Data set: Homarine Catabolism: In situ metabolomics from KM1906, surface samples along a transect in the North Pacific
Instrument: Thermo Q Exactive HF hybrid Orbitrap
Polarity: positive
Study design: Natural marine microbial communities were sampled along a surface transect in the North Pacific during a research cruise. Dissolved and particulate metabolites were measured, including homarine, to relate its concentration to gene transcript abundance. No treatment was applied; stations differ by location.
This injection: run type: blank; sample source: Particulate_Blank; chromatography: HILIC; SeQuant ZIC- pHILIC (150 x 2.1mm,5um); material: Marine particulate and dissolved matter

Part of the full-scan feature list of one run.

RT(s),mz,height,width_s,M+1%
215,152.068,3.2e4,18,-
215,302.306,2.7e4,124,-
217,124.039,9.3e4,34,-
217,170.078,5.9e4,17,-
217,165.071,3.9e4,17,-
219,172.091,1.0e5,14,-
219,256.166,2.6e4,126,-
220,173.100,4.0e4,11,-
221,148.112,2.6e4,123,-
222,112.062,1.0e5,20,-
222,116.071,6.1e4,52,-
222,96.056,2.7e4,24,-
222,84.056,2.6e4,9,-
222,122.060,2.5e4,20,-
223,216.095,2.9e4,7,-
224,94.547,3.8e4,18,-
224,86.097,3.6e4,28,-
224,431.108,2.8e4,13,-
224,73.533,2.5e4,12,-
225,117.111,2.7e4,159,-
225,394.353,2.7e4,14,-
226,180.121,4.9e4,18,-
226,474.894,3.0e4,19,-
227,224.095,3.9e4,5,-
227,342.203,2.6e4,17,-
228,284.295,2.7e4,111,-
228,182.134,2.5e4,13,-
229,216.095,2.7e4,13,-
230,242.223,3.6e4,80,-
230,151.091,3.6e4,14,-
230,315.301,7.0e4,32,-
230,202.217,2.8e4,20,-
233,118.123,9.9e4,28,-
233,230.248,9.1e4,58,-
233,663.454,3.1e4,47,-
233,482.406,2.5e4,15,-
234,338.056,7.3e4,18,-
234,383.114,2.8e4,27,-
234,137.081,2.5e4,16,-
235,241.148,3.2e4,53,-
236,297.181,5.4e4,68,-
237,143.082,3.9e4,22,-
237,261.243,2.6e4,182,-
238,95.050,5.0e4,46,-
240,94.546,5.8e4,29,-
241,216.095,3.4e4,46,-
242,437.346,2.6e4,184,-
243,150.091,2.6e4,24,-
244,218.073,6.9e4,44,-
245,125.091,6.2e4,258,-
245,151.091,4.2e4,9,-
246,177.133,3.6e4,23,-
247,196.091,1.4e5,44,-
247,216.123,2.5e4,20,-
248,141.114,8.9e4,46,-
249,193.134,2.7e4,128,-
250,124.041,1.4e5,70,-
250,115.087,1.2e5,14,-
250,140.143,6.0e4,62,-
251,112.087,1.1e5,4,-
251,110.072,8.5e4,6,-
251,146.093,6.3e4,16,-
253,120.102,3.6e4,18,-
254,244.264,4.0e4,155,-
254,85.040,2.6e4,15,-
258,160.097,3.9e4,59,-
258,334.311,2.6e4,110,-
261,120.056,6.2e4,5,-
261,123.056,3.9e4,26,-
261,159.030,3.8e4,101,-
261,155.118,2.8e4,54,-
262,94.546,6.2e4,7,-
262,96.056,6.2e4,11,-
262,107.061,4.5e4,13,-
262,85.052,4.1e4,9,-
262,325.081,3.0e4,30,-
262,110.060,2.8e4,119,-
262,70.041,2.7e4,15,-
262,122.060,2.6e4,42,-
263,110.072,1.1e5,4,-
263,111.056,5.2e4,18,-
263,197.097,4.9e4,50,-
263,126.066,4.6e4,4,-
263,125.082,4.3e4,8,-
263,109.076,3.6e4,21,-
263,153.077,3.1e4,54,-
263,111.067,3.0e4,6,-
263,113.071,2.7e4,15,-
263,206.140,2.7e4,6,-
264,60.058,3.8e4,27,-
266,108.045,2.9e4,18,-
267,186.185,3.6e4,18,-
267,99.092,3.4e4,70,-
267,399.395,2.9e4,35,-
268,400.992,2.6e4,7,-
269,590.064,2.5e4,17,-
270,112.087,9.4e4,4,-
270,150.027,3.8e4,71,-
270,138.066,3.2e4,70,-
271,170.060,4.3e4,15,-
